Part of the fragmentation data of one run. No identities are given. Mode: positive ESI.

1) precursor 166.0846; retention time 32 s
166.0862: 528; 149.0587: 74; 120.0809: 999

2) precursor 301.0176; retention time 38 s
253.0211: 92; 245.0416: 73; 223.0588: 369; 222.0554: 306;
221.0583: 999; 204.0303: 139; 187.0894: 86; 186.0889: 696;
185.0813: 314; 183.0677: 76; 171.0607: 97; 166.0864: 73;
165.9994: 76; 164.0598: 92; 158.0725: 84; 158.0440: 71;
143.0818: 84; 123.0452: 73

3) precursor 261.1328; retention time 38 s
261.1313: 999; 244.1066: 61; 227.1658: 100; 227.1247: 57;
225.1441: 111; 225.1084: 59; 215.0544: 61; 210.0518: 70;
205.0682: 57; 200.0598: 102; 195.0997: 54; 185.0440: 54;
180.0670: 54; 174.9491: 57; 169.1121: 59; 169.0677: 66;
98.9844: 61; 85.0316: 66

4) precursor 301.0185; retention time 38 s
301.0165: 166; 299.1274: 65; 223.0530: 220; 222.0632: 81;
221.0585: 999; 220.0398: 64; 219.0425: 41; 204.0426: 75;
187.0928: 67; 186.0882: 192; 185.0824: 166; 185.0581: 40

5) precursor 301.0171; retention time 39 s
247.1739: 49; 223.0564: 210; 222.0538: 92; 221.0590: 999;
220.1317: 60; 219.0417: 129; 204.0318: 113; 187.0923: 53;
186.0920: 329; 185.0822: 163; 184.0769: 105; 159.0818: 60;
143.0603: 45; 108.0650: 46

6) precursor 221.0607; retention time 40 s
221.0569: 999; 201.0731: 107; 193.0420: 95; 187.1028: 152;
186.0899: 398; 185.0774: 79; 184.0722: 57; 180.9445: 79;
174.0904: 73; 170.0673: 66; 167.0727: 111; 157.0803: 70;
155.1143: 54; 148.0811: 107; 132.9828: 60; 127.0224: 76;
109.0658: 98; 99.0382: 57

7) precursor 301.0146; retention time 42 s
301.0136: 71; 223.0537: 292; 222.0602: 188; 221.0578: 999;
219.0463: 61; 215.1516: 48; 214.0882: 50; 204.0332: 103;
187.0951: 112; 186.0899: 560; 185.0820: 262; 179.0347: 51;
174.0413: 50; 170.0756: 45; 169.0646: 80; 169.0123: 47;
168.1449: 47; 108.0691: 58

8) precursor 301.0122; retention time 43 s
283.0874: 41; 223.0536: 248; 222.0616: 181; 221.0589: 999;
205.2030: 47; 204.0294: 65; 203.0490: 57; 187.0924: 71;
186.0900: 400; 185.0824: 201; 175.1068: 48; 169.0620: 64;
165.0537: 45; 157.0845: 82; 137.1395: 54; 123.9723: 48

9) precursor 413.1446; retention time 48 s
397.1478: 705; 396.1159: 617; 395.1184: 646; 340.0489: 999;
339.0199: 617; 297.0380: 705; 257.0646: 646; 252.1214: 940;
251.1321: 705; 237.1023: 764; 223.0888: 823; 211.0973: 793;
203.0555: 881; 151.0719: 646; 149.0658: 764; 127.0080: 617;
123.0434: 646; 114.0679: 646

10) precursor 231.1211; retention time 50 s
231.1200: 999; 214.1152: 55; 214.0489: 49; 213.0434: 53;
202.0506: 96; 196.1342: 67; 181.0565: 47; 178.0634: 67;
170.0972: 55; 167.0826: 124; 162.0704: 47; 160.1166: 57;
160.0655: 69; 128.0304: 53; 116.0693: 55; 99.0554: 55;
85.0311: 55; 84.0794: 59

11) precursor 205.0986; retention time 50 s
205.0995: 211; 199.0619: 49; 193.0575: 129; 189.0539: 54;
188.0692: 999; 179.0691: 90; 171.0699: 51; 156.0019: 59;
151.0580: 64; 148.0744: 70; 146.0592: 330; 143.0658: 95;
142.0666: 51; 140.9864: 46; 132.0779: 49; 129.0402: 95;
116.9733: 49; 93.0720: 113

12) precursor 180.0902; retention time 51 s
180.0906: 464; 178.0355: 45; 171.0862: 999; 170.0666: 62;
162.0820: 119; 155.0403: 60; 145.0191: 147; 144.0630: 121;
143.1077: 100; 123.1186: 60; 123.0399: 55; 121.0646: 64;
120.0364: 60; 118.0485: 75; 109.0403: 68; 100.9911: 60;
85.1036: 77

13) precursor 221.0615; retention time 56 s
221.0582: 999; 218.0411: 263; 203.1052: 77; 201.0443: 176;
197.1125: 80; 195.0658: 106; 191.0723: 86; 186.0867: 237;
185.0786: 234; 181.0419: 102; 177.9926: 77; 167.1048: 112;
160.0000: 51; 157.0118: 74; 145.0498: 58; 133.0837: 83;
122.0323: 96; 117.0694: 58

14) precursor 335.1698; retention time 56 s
335.1712: 999; 333.1562: 74; 317.1335: 94; 315.1555: 72;
315.0744: 80; 293.8987: 100; 289.0981: 123; 286.0247: 74;
256.0992: 103; 237.1060: 72; 211.0986: 106; 205.0696: 74;
204.9957: 143; 200.0637: 74; 177.0527: 72; 137.0621: 77;
127.9018: 97; 84.9600: 72

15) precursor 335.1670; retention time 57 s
335.1682: 999; 333.1656: 101; 317.1335: 72; 294.1131: 78;
287.0613: 75; 229.0766: 64; 226.0978: 61; 205.0816: 61;
201.1251: 84; 192.0331: 66; 177.0525: 127; 164.9478: 66;
163.1120: 69; 157.0739: 75; 150.0641: 78; 143.1025: 75;
141.0930: 78; 112.0841: 72

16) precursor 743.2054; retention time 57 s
726.1501: 82; 613.1326: 86; 562.9271: 68; 527.0792: 68;
447.2012: 96; 417.0705: 89; 385.0742: 72; 384.0930: 257;
383.4095: 92; 383.0945: 999; 375.9824: 120; 342.9760: 65;
273.0742: 123; 265.0667: 96; 222.0649: 92; 189.9849: 175;
152.0695: 65; 115.0359: 65

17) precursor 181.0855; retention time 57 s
181.0841: 999; 173.0143: 55; 171.0867: 41; 165.0811: 52;
164.0707: 40; 163.0938: 40; 157.9769: 45; 141.9572: 117;
125.0608: 107; 119.0479: 48; 110.9751: 40; 110.0361: 50;
108.9575: 40; 93.0693: 58; 81.0346: 45

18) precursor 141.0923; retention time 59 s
141.0906: 610; 131.9510: 70; 130.0559: 77; 129.0402: 121;
125.0948: 96; 125.0228: 96; 123.0624: 73; 118.0466: 163;
117.0379: 144; 113.9612: 70; 113.0948: 70; 113.0007: 77;
112.0776: 93; 109.0408: 80; 108.8556: 102; 98.9819: 67;
97.0651: 999

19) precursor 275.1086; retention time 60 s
275.1093: 999; 273.1459: 55; 259.1224: 156; 259.0594: 48;
253.1012: 48; 244.0408: 67; 241.1463: 62; 216.9344: 62;
216.1272: 50; 194.9964: 60; 193.0878: 91; 188.0893: 50;
175.1042: 67; 173.0857: 48; 146.0691: 84; 123.0793: 48;
123.0450: 77; 84.9588: 53

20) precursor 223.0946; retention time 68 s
223.0957: 999; 221.0178: 91; 209.0387: 50; 189.1316: 41;
184.0312: 78; 183.0244: 65; 166.0199: 61; 163.1130: 50;
163.0713: 39; 161.1091: 41; 151.0361: 50; 147.1177: 61;
140.0762: 48; 134.9464: 61; 128.9869: 74; 119.0502: 41;
107.0295: 41; 98.9763: 56

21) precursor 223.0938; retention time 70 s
223.0916: 999; 217.0381: 41; 216.9716: 52; 213.0710: 54;
207.0655: 54; 206.0538: 62; 205.0818: 52; 183.0288: 68;
181.0179: 52; 180.1321: 62; 178.9931: 37; 158.9948: 43;
136.9322: 56; 134.0750: 49; 125.0604: 39; 121.0627: 54;
111.0847: 52; 101.0581: 49

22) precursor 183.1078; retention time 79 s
167.1096: 163; 165.0910: 999; 165.0498: 266; 163.0697: 103;
147.0791: 129; 137.0930: 334; 137.0625: 189; 133.0312: 201;
127.0785: 103; 127.0386: 107; 125.0587: 399; 117.9392: 124;
111.9524: 116; 102.0605: 133; 99.1224: 116; 99.0390: 244;
95.0842: 111; 85.0604: 116

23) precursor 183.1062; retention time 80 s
166.0927: 249; 165.0899: 999; 165.0578: 245; 159.9589: 195;
155.1035: 137; 147.0794: 182; 141.9582: 402; 141.0995: 149;
140.0414: 133; 137.0949: 141; 133.0304: 357; 125.0623: 170;
123.0785: 274; 121.0634: 128; 113.9625: 149; 99.0459: 128;
98.0611: 124; 93.0672: 158

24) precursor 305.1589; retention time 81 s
305.1574: 999; 303.1299: 109; 258.0548: 61; 253.1088: 69;
239.0198: 72; 230.0777: 56; 227.0774: 72; 223.1004: 53;
217.0370: 64; 215.0855: 72; 207.1387: 61; 203.0620: 112;
182.9919: 61; 157.0587: 128; 144.0868: 74; 137.0597: 61;
128.9655: 53; 126.0434: 77

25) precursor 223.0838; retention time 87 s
207.1411: 617; 205.1518: 999; 183.0121: 646; 181.0546: 852;
179.0702: 500; 163.0677: 705; 158.9719: 558; 131.9718: 705;
114.0876: 558; 109.0606: 558; 95.0543: 617

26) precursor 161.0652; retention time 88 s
161.0624: 999; 151.0657: 120; 146.0427: 77; 145.0198: 80;
142.0913: 80; 139.0516: 250; 137.0417: 114; 119.0941: 80;
113.9625: 55; 83.0052: 89

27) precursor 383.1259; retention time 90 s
383.1267: 999; 381.1851: 99; 347.1275: 86; 335.1322: 99;
301.0731: 83; 295.0912: 86; 239.0819: 70; 229.1159: 89;
224.0996: 99; 223.0998: 262; 219.0991: 70; 205.0696: 77;
197.0508: 73; 182.1552: 70; 169.0209: 73; 166.0559: 89;
161.0680: 105; 157.0182: 80

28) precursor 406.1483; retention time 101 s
401.0268: 80; 364.1472: 73; 332.0584: 68; 312.9754: 83;
304.0910: 140; 303.0864: 999; 296.0329: 70; 283.0943: 70;
218.0646: 63; 195.1041: 80; 180.9301: 68; 165.0561: 75;
153.1430: 80; 151.0331: 125; 137.0198: 85; 123.0416: 80;
104.0700: 158; 86.0613: 75

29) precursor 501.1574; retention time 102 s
501.1635: 999; 499.1489: 90; 493.1264: 81; 471.1100: 72;
374.0536: 113; 361.0689: 72; 325.9504: 90; 286.1845: 78;
273.8015: 127; 265.9894: 72; 258.1084: 84; 219.0221: 72;
193.0836: 107; 183.0692: 98; 139.0424: 81; 137.0785: 75;
122.0243: 75; 121.0756: 87

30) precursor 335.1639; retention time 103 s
335.1684: 999; 333.1174: 60; 333.0836: 61; 277.0904: 39;
260.1516: 39; 251.0871: 41; 225.1914: 41; 199.0531: 41;
171.1211: 63; 168.0729: 63; 167.0700: 275; 165.1549: 48;
161.0611: 60; 152.0612: 67; 137.0605: 172; 124.9973: 77;
89.0688: 53; 80.0582: 48

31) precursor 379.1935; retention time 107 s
379.1913: 999; 377.1777: 18; 377.1159: 12; 371.0168: 11;
367.1933: 12; 363.3270: 14; 331.1898: 11; 261.1243: 13;
246.1429: 11; 242.0731: 12; 241.1085: 17; 233.0712: 19;
222.0558: 16; 209.0131: 23; 181.0584: 12; 175.1425: 12;
171.0725: 17; 149.0527: 18

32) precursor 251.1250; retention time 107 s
251.1284: 999; 237.0053: 58; 235.1059: 61; 235.0473: 96;
227.0962: 58; 214.0803: 71; 191.1259: 61; 187.0726: 103;
177.1022: 71; 162.9696: 63; 143.1001: 50; 135.0307: 50;
133.0817: 53; 123.0705: 48; 117.0716: 71; 111.0637: 58;
107.0712: 71; 89.0596: 50

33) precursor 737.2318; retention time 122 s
535.1409: 56; 517.1169: 143; 502.1396: 66; 501.1538: 121;
499.6660: 53; 499.1510: 139; 498.1477: 999; 498.0956: 56;
454.1333: 58; 441.1797: 142; 406.1120: 62; 299.1109: 59;
268.1187: 56; 227.0917: 77; 223.0587: 52; 185.0755: 125;
182.9957: 66; 171.0700: 53

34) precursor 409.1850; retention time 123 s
409.1830: 999; 392.1331: 38; 365.1505: 330; 352.1094: 34;
321.1295: 86; 303.1093: 34; 278.0992: 29; 277.0998: 60;
251.0748: 74; 234.0679: 36; 225.1109: 36; 222.0153: 43;
221.0813: 33; 207.0538: 32; 189.0414: 71; 186.0609: 30;
130.0703: 39; 124.0813: 33

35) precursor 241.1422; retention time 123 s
241.1403: 999; 223.1368: 100; 221.0793: 72; 190.0351: 76;
184.0792: 76; 182.0807: 91; 180.0627: 62; 171.0017: 93;
170.9753: 67; 166.1205: 62; 155.1064: 67; 155.0661: 88;
136.1141: 65; 123.0800: 131; 123.0384: 67; 113.0600: 62;
109.0674: 86; 86.0972: 79

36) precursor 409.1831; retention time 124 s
409.1832: 999; 391.1900: 28; 391.1606: 20; 389.1959: 18;
368.2218: 21; 366.1531: 22; 365.1490: 186; 328.6504: 17;
328.1470: 20; 321.1253: 33; 239.0910: 17; 237.0811: 19;
222.0798: 18; 213.0795: 18; 201.0046: 22; 148.1116: 19;
133.0626: 19; 118.0847: 17

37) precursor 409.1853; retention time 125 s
409.1861: 999; 407.1790: 40; 407.1457: 16; 407.1067: 16;
404.8690: 19; 392.1928: 16; 391.1946: 100; 368.2339: 32;
366.1491: 21; 365.1461: 63; 350.1753: 19; 321.1306: 40;
277.0931: 22; 251.0840: 25; 237.1211: 18; 227.1479: 16;
220.0952: 18; 107.0542: 20

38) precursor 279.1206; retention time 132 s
279.1193: 999; 260.1561: 46; 259.0670: 55; 243.1443: 46;
233.1015: 41; 223.0954: 38; 208.0693: 54; 207.0239: 43;
204.0517: 52; 183.1023: 41; 182.0247: 47; 166.0637: 41;
135.0779: 40; 120.0811: 43; 110.9753: 51; 105.0358: 36;
103.0359: 55; 87.0427: 60

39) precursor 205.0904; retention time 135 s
205.0901: 999; 203.0607: 12; 191.0447: 15; 189.0432: 94;
183.0770: 132; 179.0052: 15; 169.0889: 17; 163.0621: 15;
163.0252: 38; 161.0656: 70; 160.0562: 16; 151.0752: 14;
147.1077: 14; 145.0156: 25; 139.0517: 36; 109.0905: 13;
105.0543: 16; 103.0629: 13

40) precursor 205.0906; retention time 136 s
205.0906: 999; 189.0416: 15; 184.9164: 16; 184.0879: 11;
183.0766: 135; 173.0024: 15; 161.0648: 63; 159.8495: 16;
157.0715: 17; 147.1171: 12; 145.0169: 43; 141.0899: 11;
139.0522: 18; 134.0692: 13; 133.0590: 11; 131.0926: 13;
111.0801: 15; 102.9862: 12

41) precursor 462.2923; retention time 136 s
462.2903: 198; 446.2726: 200; 445.2626: 999; 393.2128: 60;
381.0766: 54; 367.1720: 53; 319.0910: 57; 292.1104: 50;
233.1399: 53; 195.1199: 57; 189.1103: 70; 177.1074: 61;
175.0415: 53; 171.0784: 57; 167.0700: 64; 145.0855: 106;
133.0856: 350; 89.0598: 292

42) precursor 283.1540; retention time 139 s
283.1507: 999; 268.1721: 56; 267.1895: 63; 265.1359: 69;
251.0787: 142; 247.1382: 164; 241.0519: 52; 217.1239: 54;
209.0912: 61; 206.1262: 84; 206.0724: 61; 182.0572: 58;
156.0266: 63; 155.0353: 52; 152.0626: 52; 147.0772: 56;
113.0501: 60; 89.0518: 58

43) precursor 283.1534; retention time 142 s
283.1514: 999; 281.1077: 59; 267.1788: 82; 266.1446: 59;
265.1409: 120; 247.1299: 54; 219.2079: 43; 182.0601: 43;
173.1033: 49; 166.0830: 56; 165.1223: 43; 156.0134: 41;
155.0369: 43; 145.0659: 41; 145.0420: 64; 132.0787: 49;
101.0577: 41; 89.0585: 51

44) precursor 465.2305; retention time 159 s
465.2303: 999; 463.2560: 80; 463.2092: 43; 462.9030: 29;
407.2232: 90; 342.1081: 28; 333.1841: 31; 327.1246: 28;
325.1351: 32; 289.1056: 34; 265.1376: 29; 261.0481: 34;
223.0851: 28; 213.0632: 28; 189.0161: 33; 181.0504: 57;
153.1248: 53; 95.0520: 31

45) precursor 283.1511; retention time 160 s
283.1524: 977; 281.1389: 102; 267.1760: 110; 265.1418: 85;
251.1226: 112; 245.1495: 100; 241.0681: 92; 238.1427: 85;
225.1070: 194; 203.1053: 85; 185.0504: 155; 183.1003: 85;
167.0681: 145; 167.0414: 137; 156.0153: 122; 141.0421: 97;
123.0432: 999; 99.0399: 122

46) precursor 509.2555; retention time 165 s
509.2572: 684; 451.2534: 100; 268.1602: 136; 267.1565: 999

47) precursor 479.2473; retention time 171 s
479.2460: 999; 477.2303: 220; 421.2532: 81; 421.1623: 80;
367.1609: 32; 349.1637: 28; 313.0878: 76; 297.1098: 31;
295.0748: 31; 285.1221: 28; 267.1584: 33; 265.0843: 53;
185.0522: 30; 181.0508: 61; 152.0396: 32; 151.0402: 166;
137.0603: 145; 123.0451: 29

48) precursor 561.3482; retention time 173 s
561.3518: 749; 411.2504: 108; 390.1875: 103; 385.2425: 115;
367.2301: 112; 301.0994: 124; 265.1641: 243; 265.1423: 110;
221.1365: 272; 219.1266: 135; 177.1103: 724; 175.0961: 110;
147.1037: 128; 134.0849: 115; 133.0857: 999; 131.0721: 169;
89.0606: 893; 87.0465: 101

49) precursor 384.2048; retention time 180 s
384.2049: 999; 382.1992: 50; 381.6984: 71; 381.1978: 12;
373.7106: 47; 373.2126: 12; 232.1268: 12; 221.1355: 23;
205.0885: 14; 200.0830: 13; 188.1005: 29; 177.1115: 18;
173.0885: 13; 166.0891: 22; 144.0792: 20; 133.0848: 42;
89.0594: 34; 87.0448: 16

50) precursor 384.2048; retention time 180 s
384.2033: 999; 382.1987: 39; 381.6960: 61; 374.2145: 24;
373.7149: 36; 373.2090: 14; 348.1963: 12; 222.0496: 11;
195.0951: 11; 188.1057: 20; 177.1108: 18; 166.0910: 23;
145.0192: 17; 144.0801: 21; 133.0853: 67; 90.0656: 12;
89.0581: 15; 87.0419: 17

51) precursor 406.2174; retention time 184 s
406.2155: 999; 404.2101: 44; 403.7097: 112; 403.2068: 17;
395.7222: 14; 395.2289: 24; 388.1472: 19; 276.1508: 23;
267.0918: 15; 240.0960: 14; 232.1301: 38; 210.1145: 27;
188.1024: 57; 177.1102: 16; 166.0897: 43; 144.0754: 23;
133.0848: 31; 89.0592: 56

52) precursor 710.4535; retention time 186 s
710.4584: 999; 708.3186: 56; 708.1060: 52; 695.4307: 58;
693.4277: 240; 367.2073: 106; 354.2412: 59; 353.2313: 224;
279.1750: 50; 278.0800: 55; 265.1606: 63; 199.0528: 54;
193.0936: 73; 182.0519: 52; 181.0471: 229; 177.1154: 69;
133.0871: 293; 89.0575: 123

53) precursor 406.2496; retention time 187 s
406.2456: 77; 243.1522: 55; 221.1406: 181; 199.1256: 277;
178.1191: 42; 177.1130: 590; 155.0987: 692; 146.0944: 144;
142.0949: 48; 134.0922: 69; 133.0856: 999; 124.0801: 268;
111.0746: 42; 102.0674: 244; 89.0599: 877; 80.0556: 130

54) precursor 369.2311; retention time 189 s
369.2288: 99; 367.2092: 378; 310.1662: 80; 229.0794: 81;
221.1401: 143; 199.1239: 195; 178.1145: 93; 177.1120: 541;
175.0937: 109; 168.1061: 127; 155.0992: 359; 153.0989: 79;
146.0930: 156; 133.0849: 999; 124.0819: 238; 102.0672: 276;
89.0597: 571; 80.0535: 97

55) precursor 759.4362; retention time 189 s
759.4334: 999; 757.4249: 25; 756.4739: 12; 755.4831: 13;
563.1525: 9; 540.6419: 10; 443.1675: 10; 435.2430: 11;
433.2318: 10; 425.2108: 9; 375.2339: 9; 353.2213: 20;
349.2012: 14; 338.2103: 14; 337.2004: 48; 181.0486: 17;
179.0449: 9; 90.0616: 13

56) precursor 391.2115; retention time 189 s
391.2133: 999; 389.2108: 49; 389.1815: 36; 388.7046: 101;
367.1985: 29; 333.1722: 31; 317.1262: 29; 292.1095: 30;
242.1150: 32; 231.1036: 29; 218.1555: 26; 210.1153: 26;
197.1319: 27; 189.0422: 26; 176.0713: 26; 144.0757: 29;
124.0825: 35; 123.0433: 32

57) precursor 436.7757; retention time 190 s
435.2307: 140; 428.2578: 99; 277.1179: 96; 243.1509: 154;
232.1234: 90; 221.1390: 256; 210.1160: 234; 199.1232: 139;
188.1003: 153; 177.1131: 458; 166.0859: 94; 155.0992: 159;
144.0790: 154; 133.0865: 760; 124.0791: 108; 111.0765: 110;
89.0605: 999; 87.0407: 108

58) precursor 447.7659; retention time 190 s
445.2273: 175; 439.7496: 247; 439.2491: 909; 277.1007: 143;
276.1601: 251; 254.1427: 124; 251.1563: 128; 232.1323: 330;
221.1418: 117; 210.1188: 622; 188.1019: 335; 177.1131: 498;
166.0893: 439; 155.0969: 145; 144.0786: 388; 133.0872: 488;
89.0605: 999; 87.0467: 121

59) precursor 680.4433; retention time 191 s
680.4392: 999; 677.3561: 55; 664.4172: 180; 663.4094: 188;
367.2113: 66; 365.1931: 75; 337.2031: 60; 319.0830: 58;
295.1511: 87; 251.1727: 59; 251.1259: 76; 184.0826: 69;
181.0488: 93; 178.1207: 69; 177.1116: 97; 147.1041: 59;
133.0850: 410; 89.0595: 330

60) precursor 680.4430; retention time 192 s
680.4428: 999; 678.4250: 128; 678.2448: 50; 664.4500: 47;
664.4094: 80; 663.4266: 133; 411.2557: 61; 367.2175: 54;
351.2143: 62; 332.2238: 47; 323.2119: 48; 279.1828: 48;
272.0992: 72; 184.0917: 52; 181.0439: 46; 147.0982: 62;
133.0848: 234; 89.0595: 217
